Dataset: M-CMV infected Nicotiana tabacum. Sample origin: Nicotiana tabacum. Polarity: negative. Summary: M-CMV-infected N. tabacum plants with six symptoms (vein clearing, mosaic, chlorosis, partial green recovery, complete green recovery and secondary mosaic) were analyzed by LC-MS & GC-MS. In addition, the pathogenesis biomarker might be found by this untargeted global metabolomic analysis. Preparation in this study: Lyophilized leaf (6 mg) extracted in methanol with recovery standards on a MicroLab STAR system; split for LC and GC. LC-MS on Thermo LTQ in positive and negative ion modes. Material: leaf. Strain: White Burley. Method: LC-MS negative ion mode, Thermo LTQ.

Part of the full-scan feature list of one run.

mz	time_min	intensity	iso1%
527.6	5.95	8.9e3	-
727.6	5.95	8.2e3	46
443.5	5.95	7.5e3	-
752.9	5.95	5.8e3	-
864.6	5.95	3.5e3	-
935.1	5.95	1.8e3	-
912.6	5.95	1.7e3	-
755.5	5.96	3.4e3	-
88.0	5.96	3.3e3	-
871.6	5.96	2.8e3	-
323.4	5.96	2.5e3	-
148.1	5.96	2.4e3	-
267.3	5.96	2.4e3	-
388.6	5.96	1.9e3	-
515.6	5.96	1.6e3	-
584.6	5.96	1.4e3	-
467.5	5.96	1.1e3	-
737.8	5.96	1.1e3	-
491.3	5.97	9.4e3	39
673.7	5.97	6.4e3	-
674.7	5.97	4.7e3	-
803.6	5.97	3.5e3	-
598.7	5.97	3.4e3	-
983.4	5.97	2.0e3	-
379.4	5.97	1.1e3	-
753.4	5.97	8.6e3	-
807.4	5.97	4.5e3	-
152.1	5.97	4.1e3	-
111.1	5.97	3.2e3	-
490.8	5.97	3.0e3	-
581.5	5.97	2.9e3	-
688.9	5.97	2.7e3	-
877.6	5.97	1.9e3	-
106.3	5.98	9.6e3	-
967.4	5.98	7.2e3	61
886.7	5.98	7.1e3	-
807.7	5.98	5.9e3	-
282.6	5.98	5.6e3	-
849.6	5.98	5.0e3	-
859.5	5.98	4.7e3	-
